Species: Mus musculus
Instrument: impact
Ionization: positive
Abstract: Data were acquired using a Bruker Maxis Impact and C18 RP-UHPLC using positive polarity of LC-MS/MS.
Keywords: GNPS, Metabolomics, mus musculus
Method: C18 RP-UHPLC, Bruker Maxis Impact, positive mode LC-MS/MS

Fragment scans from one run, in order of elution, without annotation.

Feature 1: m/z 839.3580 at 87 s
839.3590	100
702.2913	79
589.2059	69
607.2170	62
720.3001	58
520.1851	56
346.1223	43
391.1431	34
703.2923	34
373.1337	33
502.1744	31
217.0809	29
415.1438	28
571.1945	28
433.1535	26
244.0908	24
328.1131	22
590.2092	21

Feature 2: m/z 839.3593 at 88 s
839.3592	100
702.2906	91
589.2064	86
607.2158	66
720.2993	61
520.1846	60
346.1210	51
391.1439	37
217.0817	36
373.1325	35
703.2919	30
571.1972	30
502.1744	30
415.1437	29
433.1540	28
684.2803	26
328.1125	25
590.2092	23

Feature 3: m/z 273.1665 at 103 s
188.0686	100
146.0594	58
159.0889	13
118.0639	13
144.0772	11
110.0700	11
170.0600	10
132.0790	10
130.0639	7
129.0995	5
143.0720	5
189.0692	4
205.0977	4
160.0729	3
86.0965	3
142.0645	3
155.0900	3
115.0544	2

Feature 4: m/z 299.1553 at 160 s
120.0784	100
287.1453	19
103.0524	16
121.0816	7
112.0846	7
157.1050	7
228.0984	5
166.0826	4
245.1239	4
185.1002	4
70.0650	4
84.0427	3
115.0841	3
140.0791	3
286.1455	3
288.1486	3
270.1183	2
276.1285	2

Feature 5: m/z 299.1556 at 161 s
120.0784	100
103.0522	17
287.1443	16
121.0817	11
112.0851	8
157.1044	7
70.0648	5
185.0998	5
140.0793	4
228.0980	4
84.0437	4
166.0831	4
245.1228	3
286.1455	3
288.1486	3
115.0845	2
270.1187	2
138.0635	2

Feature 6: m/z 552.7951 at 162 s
550.3247	100
239.1457	37
437.2427	24
480.2362	15
372.2174	14
263.1703	14
136.0730	13
434.2317	13
216.1181	12
311.1909	11
295.1597	10
212.1240	10
450.2273	9
169.1300	9
256.1714	8
291.1645	8
226.1150	8
293.1807	8

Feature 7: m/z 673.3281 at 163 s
244.1245	100
314.1290	87
413.1956	54
673.3279	29
504.2359	26
185.0886	24
385.2014	21
526.2775	16
227.0984	15
315.1320	14
157.0941	14
414.1987	13
233.1239	13
245.1273	10
326.1653	10
261.1216	9
147.0733	9
296.1188	9

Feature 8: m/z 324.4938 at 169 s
110.0691	100
120.0782	55
235.1140	54
207.1197	39
217.1037	15
166.0579	13
162.0986	10
166.0828	9
103.0524	8
236.1174	7
111.0713	6
208.1223	5
121.0818	5
86.0955	5
70.0643	5
138.0634	3
191.1254	3
93.0428	3

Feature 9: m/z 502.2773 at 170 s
173.1251	100
201.1193	52
243.1298	33
233.1447	22
173.0887	22
242.1455	20
215.1349	16
272.1554	15
145.0938	14
197.1242	13
132.0992	13
286.1713	12
86.0951	11
101.0686	8
174.1280	8
240.0925	7
260.1551	7
129.0999	6

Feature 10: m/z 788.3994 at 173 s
788.3987	100
372.2165	11
759.9141	9
760.4160	7
675.3167	6
744.9095	6
771.3729	5
777.9238	5
745.4109	4
778.4255	3
226.1139	3
760.9171	3
173.1248	2
676.3213	2
241.1250	2
373.2198	2
768.9199	2
480.2357	2

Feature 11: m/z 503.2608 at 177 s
243.1286	100
215.1343	65
197.1241	30
86.0948	30
132.0987	28
230.1333	26
231.0928	17
102.0524	16
244.1307	15
212.1235	15
259.0869	12
241.0760	11
372.1685	10
325.2053	10
277.1846	9
216.1368	8
213.0826	8
261.1378	7

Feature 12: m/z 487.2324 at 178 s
136.0726	100
129.0991	15
181.0933	13
226.1135	12
292.1227	11
390.1573	10
407.1830	10
147.0406	10
137.0753	9
119.0462	8
239.1443	7
240.1294	6
293.1089	6
182.0773	6
165.0509	6
404.2200	6
120.0780	5
115.0839	5

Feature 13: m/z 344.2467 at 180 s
86.0949	100
199.1760	34
231.1649	12
87.0984	5
200.1785	3
118.0835	2
227.1687	2

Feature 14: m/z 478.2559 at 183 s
230.1335	100
396.1831	86
444.2028	43
188.0663	31
164.1031	31
212.1231	25
426.1935	20
196.1289	19
205.0920	19
397.1880	16
86.0947	14
283.1016	12
166.0813	11
131.1146	11
194.1130	10
231.1374	9
242.1446	9
331.1208	9

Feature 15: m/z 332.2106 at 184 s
173.1245	100
86.0950	35
128.1039	12
174.1276	10
201.1183	4
120.0782	3
129.1005	3
87.0532	3
87.0995	3
110.0693	3
132.0993	3
245.1790	3
60.0455	2
219.1293	2

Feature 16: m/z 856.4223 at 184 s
643.3158	100
856.4224	55
397.2000	47
284.1179	44
644.3186	34
496.2654	25
369.2050	15
610.3050	11
398.2025	9
524.2604	8
411.1777	8
709.3716	8
186.1194	8
645.3202	7
497.2671	7
497.2260	7
285.1207	6
157.0929	6

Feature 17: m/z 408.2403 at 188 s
86.0950	100
199.1759	66
182.0767	24
136.0722	22
165.0502	19
295.1587	16
200.1788	9
227.1706	7
87.0982	5
123.0417	3
183.0806	3
147.0395	3
371.1720	2
296.1616	2
137.0757	2
119.0459	2

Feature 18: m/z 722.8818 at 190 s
244.1236	100
147.0725	15
245.1261	13
227.0977	5
229.1493	5
440.2404	4
173.1245	3
695.8686	3
696.3676	3
130.0469	2
281.1436	2
251.1334	2
681.3617	2
246.1287	2

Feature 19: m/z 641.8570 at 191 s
244.1235	100
147.0727	23
173.1243	14
245.1265	13
201.1184	8
227.0973	6
216.0929	4
130.0467	4
503.2356	4
216.1290	3
129.0992	3
631.3278	3
70.0643	3
303.1230	3
440.2402	2
398.1949	2
416.2045	2

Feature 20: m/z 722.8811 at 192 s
244.1233	100
229.1490	69
147.0728	18
245.1263	14
233.1436	11
263.1329	10
230.1530	8
173.1238	8
86.0945	7
227.0974	6
136.0729	6
436.2187	6
358.1713	5
251.1329	5
201.1188	5
235.1378	5
331.1616	4
491.2749	4

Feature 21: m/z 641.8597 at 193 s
244.1243	100
147.0732	25
173.1251	15
245.1271	14
201.1194	8
227.0980	7
216.0940	6
86.0951	5
130.0469	5
216.1290	4
129.0999	4
503.2385	4
631.3293	3
70.0648	3
203.0805	3
436.2229	3
303.1245	2
398.1975	2

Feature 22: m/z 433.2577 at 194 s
173.1249	100
233.1449	29
201.1196	18
86.0952	16
187.1405	14
132.0988	13
215.1352	10
174.1274	10
302.1637	5
74.0590	5
328.2171	4
243.1287	4
128.1040	4
197.1254	4
169.1307	4
415.2468	4
234.1464	4
202.1228	3

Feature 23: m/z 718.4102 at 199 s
244.1259	100
169.1312	33
524.3127	21
185.1626	20
514.2755	17
197.1260	17
213.1568	15
504.2396	14
354.2093	14
147.0742	14
245.1282	14
226.1160	13
425.2460	13
612.3350	13
310.2080	11
612.8376	11
514.7773	11
621.3635	7

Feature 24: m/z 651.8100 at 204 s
634.3183	100
427.2475	85
313.1481	77
270.1145	76
216.1183	71
343.1590	54
361.1688	52
635.3211	43
217.1278	38
110.0688	36
341.1436	32
337.2165	31
234.1285	28
150.0880	26
609.7881	26
371.1521	25
245.1235	23
314.1532	21

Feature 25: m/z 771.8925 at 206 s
157.0949	100
583.8002	76
483.7421	67
173.0885	67
533.2743	67
584.2972	64
185.0892	64
329.1795	63
479.2070	59
189.1201	59
263.1347	58
524.2624	56
419.7130	49
437.2322	48
228.1306	47
411.1805	47
533.7769	47
171.0732	45

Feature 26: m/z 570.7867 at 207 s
136.0733	100
217.1302	78
270.1154	62
235.1406	47
245.1248	27
337.2181	26
110.0697	24
155.0791	23
317.6650	22
537.2709	19
502.2694	18
263.1347	16
365.2133	14
474.2753	14
480.2495	14
218.1333	13
183.1465	13
120.0792	12

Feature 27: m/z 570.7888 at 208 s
136.0737	100
217.1304	82
270.1157	68
235.1407	44
110.0698	29
337.2188	27
245.1247	26
317.6650	23
155.0794	23
502.2716	22
537.2706	19
474.2773	16
365.2136	16
120.0789	15
480.2496	15
263.1362	15
218.1331	14
70.0651	14

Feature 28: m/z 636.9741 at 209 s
263.1359	100
264.1389	18
110.0698	18
226.1524	17
169.1315	15
129.1009	11
326.1674	11
70.0650	10
166.0838	9
197.1259	9
266.1578	8
217.1310	7
136.0740	7
181.0952	6
634.2622	6
209.0892	5
526.2380	5
634.2898	5

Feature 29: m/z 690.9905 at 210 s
263.1358	100
264.1382	17
110.0694	17
326.1671	13
70.0650	10
169.1315	9
213.1211	9
226.1517	9
166.0840	9
129.1002	7
266.1579	7
197.1257	7
120.0793	6
374.1697	6
217.1318	6
634.2585	5
209.0899	5
201.1221	5

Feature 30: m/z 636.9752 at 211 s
263.1363	100
110.0702	22
264.1393	18
169.1317	15
226.1526	15
129.1009	13
326.1682	12
266.1580	11
70.0655	11
166.0846	9
197.1261	9
395.2006	8
526.2392	7
217.1317	7
181.0958	7
209.0897	7
136.0737	6
377.1881	6

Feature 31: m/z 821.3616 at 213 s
415.2307	100
188.0685	43
211.1421	41
183.1473	39
205.0952	30
794.3456	29
794.8466	27
416.2339	27
318.1783	22
779.8436	21
779.3409	20
159.0897	18
795.3467	14
229.1517	11
780.3433	11
341.1788	11
263.1370	8
546.2685	8

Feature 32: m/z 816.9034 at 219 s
731.8513	100
732.3529	91
233.1253	89
732.8536	49
261.1198	45
143.1156	43
613.7945	41
614.2961	29
166.0838	28
649.3132	26
649.8141	20
171.1104	19
601.7951	19
365.1774	19
575.3118	18
347.1665	18
816.9034	17
483.7389	17

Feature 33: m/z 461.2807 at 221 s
223.1524	100
110.0695	92
251.1462	59
178.1310	42
224.1546	17
183.1461	10
206.1249	9
252.1466	9
138.0655	7
330.1869	7
179.1342	6
187.1400	6
211.1434	6
111.0743	6
461.2759	5
348.1985	4
229.1532	4
234.1162	4

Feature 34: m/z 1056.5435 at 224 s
843.4341	100
1056.5428	89
397.2028	46
844.4366	43
284.1198	33
496.2698	30
625.3105	23
610.3109	20
709.3781	19
838.4192	14
369.2083	13
845.4388	12
497.2297	10
398.2055	10
925.4488	8
626.3126	7
710.3807	7
712.3402	7

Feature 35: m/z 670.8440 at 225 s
201.1202	100
173.1256	69
634.3212	68
300.1869	48
270.1157	36
635.3237	26
217.1296	22
136.0731	21
337.2181	17
502.2705	13
245.1248	12
537.2708	11
202.1231	11
365.2127	11
521.2545	11
110.0694	10
480.2505	10
439.7238	9

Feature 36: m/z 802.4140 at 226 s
436.2239	100
736.8674	52
737.3684	46
790.3720	42
623.3055	38
244.0887	33
395.6900	32
445.2237	30
266.1206	27
623.8064	27
228.1309	25
437.2260	25
358.1309	24
408.2291	23
737.8696	23
471.2139	23
680.3259	22
661.3312	20

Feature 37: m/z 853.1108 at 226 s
185.1621	100
166.0836	84
169.1310	70
237.1192	67
263.1710	66
197.1254	55
213.1561	50
311.1926	49
216.1198	48
293.1813	44
291.1657	43
321.1752	39
226.1149	37
524.3120	35
120.0786	35
234.1289	33
339.1912	31
365.1785	30

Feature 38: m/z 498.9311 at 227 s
120.0787	100
219.1458	38
129.1000	28
217.1299	27
227.0990	26
247.1397	16
199.1048	15
169.0941	15
186.1203	15
141.0998	14
245.1240	11
326.1658	10
121.0815	9
461.2644	9
258.1407	9
70.0647	8
467.2469	6
220.1483	6

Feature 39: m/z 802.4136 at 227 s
436.2238	100
185.1618	68
166.0833	60
169.1306	53
736.8665	46
737.3681	45
790.3715	43
226.1152	41
213.1561	38
623.3048	37
524.3107	35
237.1193	35
244.0886	34
197.1251	33
395.6901	32
425.2438	31
354.2083	31
445.2230	28

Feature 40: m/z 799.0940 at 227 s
185.1620	100
436.2236	99
166.0835	87
169.1307	75
213.1561	59
237.1194	58
226.1149	53
524.3111	53
197.1251	51
354.2081	48
790.3722	47
736.8668	46
425.2442	43
623.3053	38
120.0786	35
395.6897	34
244.0886	33
737.3678	32

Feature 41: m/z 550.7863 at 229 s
230.1104	100
337.2184	41
136.0737	34
155.0789	29
365.2145	27
183.1462	25
217.1299	23
235.1411	20
213.0834	19
252.1317	18
245.1260	17
70.0648	14
231.1126	14
399.1977	11
133.0579	11
263.1368	9
338.2233	8
173.1261	7

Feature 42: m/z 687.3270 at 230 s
229.1526	100
217.0797	27
534.2148	25
212.1010	20
440.2460	16
230.1555	15
288.1159	11
167.0799	11
309.1432	9
185.0903	8
535.2189	8
189.0854	7
647.2976	7
70.0650	6
516.2041	6
343.1945	5
314.1461	5
184.1059	4

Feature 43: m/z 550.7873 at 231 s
230.1109	100
136.0744	47
337.2201	47
155.0794	30
183.1482	25
217.1312	24
365.2148	23
235.1420	21
245.1267	20
213.0842	19
252.1320	19
263.1356	16
231.1148	15
399.1985	14
240.1696	12
70.0652	12
338.2224	11
133.0591	9

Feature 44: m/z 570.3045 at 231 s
120.0794	100
219.1488	42
217.1328	30
129.1012	28
473.2722	21
199.1046	19
227.0985	18
245.1252	16
86.0940	14
326.1666	13
141.1036	12
197.1263	12
169.0972	11
247.1402	11
136.0740	11
186.1228	10
240.1315	9
228.1086	8

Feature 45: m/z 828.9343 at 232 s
358.1942	100
136.0742	83
828.9336	51
181.0955	42
292.1265	40
772.3904	35
311.1362	25
227.1005	23
521.2572	21
283.1404	21
773.3954	20
349.1482	17
268.1625	17
155.0798	16
341.1799	15
359.1964	14
489.2622	13
275.1003	13

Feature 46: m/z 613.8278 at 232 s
478.2588	100
335.2339	59
460.2464	54
479.2616	35
462.2610	35
480.2720	30
461.2485	23
173.1258	20
201.1204	19
520.2817	16
514.2769	15
120.0799	15
536.2593	13
353.2437	13
337.2440	12
229.1523	12
126.0202	11
496.2698	10

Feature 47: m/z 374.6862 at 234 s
188.0692	100
146.0585	52
159.0900	32
185.0900	31
175.1060	19
130.0847	17
104.0521	17
144.0781	16
130.0630	13
203.1003	13
118.0648	12
132.0793	11
183.1473	11
157.0954	11
170.0585	9
141.0651	8
189.0725	8
205.0960	7

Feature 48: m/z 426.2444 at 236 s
152.0805	100
229.1519	75
293.1590	61
236.1011	41
254.1121	38
223.1538	35
247.1539	35
264.0956	32
377.1784	29
265.1633	27
349.1856	26
70.0668	25
272.1215	24
110.0689	23
120.0789	20
275.1486	17
251.1463	14
180.0748	14

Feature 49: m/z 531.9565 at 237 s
120.0797	100
219.1475	47
227.1002	33
217.1312	31
129.1009	31
169.0952	20
186.1219	18
199.1060	17
247.1424	16
326.1672	15
141.1010	12
121.0832	12
245.1267	12
516.7867	11
240.1314	11
220.1505	9
70.0645	8
246.1796	8

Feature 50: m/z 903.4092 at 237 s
263.1367	100
358.1950	35
382.1723	17
264.1399	15
235.1052	14
462.2639	12
311.1022	11
369.1077	10
166.0845	10
392.1779	10
339.0986	9
359.1248	8
341.1114	8
227.0997	8
387.1208	7
588.2972	7
357.2097	7
120.0794	7

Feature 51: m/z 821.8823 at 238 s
263.1366	100
264.1399	17
217.1314	11
359.1247	10
226.1528	10
233.0930	10
166.0846	9
311.1035	8
369.1081	8
245.1263	7
341.1134	7
714.3751	6
246.0948	6
339.0984	6
588.2971	6
326.1681	6
795.3683	6
633.3339	6

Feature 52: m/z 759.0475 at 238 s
219.1472	100
120.0796	89
247.1417	71
217.1310	48
227.1001	37
245.1262	30
392.1891	27
169.0956	26
326.1678	24
345.1781	24
297.1568	20
748.8757	20
327.1670	18
318.1787	17
264.1220	17
220.1499	17
640.3601	16
199.1061	16

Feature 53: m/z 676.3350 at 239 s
263.1362	100
226.1529	28
264.1396	19
376.1656	16
217.1315	14
120.0796	13
166.0843	12
245.1280	12
389.2144	10
104.0521	10
326.1677	9
209.0895	9
181.0942	8
229.0983	8
201.1027	8
70.0658	7
676.3345	6
129.1014	6

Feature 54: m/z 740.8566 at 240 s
263.1368	100
226.1529	24
217.1317	24
233.0934	23
264.1399	18
714.3765	16
185.0905	14
245.1261	13
261.0883	11
610.8157	10
389.2154	9
166.0847	9
633.3346	9
611.3170	8
326.1686	8
715.3791	7
167.0806	7
70.0654	7

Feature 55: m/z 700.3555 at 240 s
219.1470	100
120.0796	96
247.1419	62
217.1315	46
227.1006	46
326.1680	28
245.1262	24
169.0953	24
199.1055	19
297.1573	16
327.1678	16
141.1008	16
345.1789	15
220.1506	13
318.1786	12
264.1205	12
471.2187	11
70.0650	10

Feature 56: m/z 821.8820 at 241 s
263.1368	100
360.1888	78
245.1258	62
300.1891	62
201.1210	51
217.1313	48
219.1474	37
247.1418	30
523.2499	26
120.0799	26
264.1401	18
361.1909	15
311.1052	15
246.1292	15
173.1275	14
817.4321	13
816.9286	12
463.2483	12

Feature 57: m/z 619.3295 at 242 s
219.1472	100
120.0796	83
247.1418	58
227.1003	43
217.1314	34
326.1683	33
351.1998	25
245.1258	21
460.7438	18
204.1320	16
220.1503	16
169.0956	14
450.2674	12
248.1450	11
496.2621	11
461.2445	10
199.1062	10
473.2348	10

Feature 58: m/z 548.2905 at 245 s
120.0796	100
267.1464	38
217.1309	25
227.1007	22
295.1423	22
129.1001	18
199.1054	12
186.1217	12
245.1263	12
326.1676	10
219.1465	10
461.2683	9
467.2495	8
169.0948	8
121.0825	8
394.2083	7
70.0649	7
268.1528	7

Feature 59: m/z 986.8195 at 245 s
640.3608	100
641.3638	35
392.1893	33
323.1689	30
491.2565	26
480.2784	26
410.2002	26
543.3087	16
526.2662	15
395.2253	13
673.3331	12
481.2743	11
509.2661	11
365.2148	10
393.1908	8
187.1062	8
642.3657	8
120.0796	8

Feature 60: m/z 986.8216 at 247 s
640.3610	100
641.3644	32
392.1887	32
323.1688	28
410.1999	27
491.2566	26
480.2773	23
543.3096	16
526.2658	15
481.2766	14
395.2250	13
509.2667	12
673.3326	12
365.2150	11
120.0795	9
187.1068	8
724.3965	8
787.4288	8
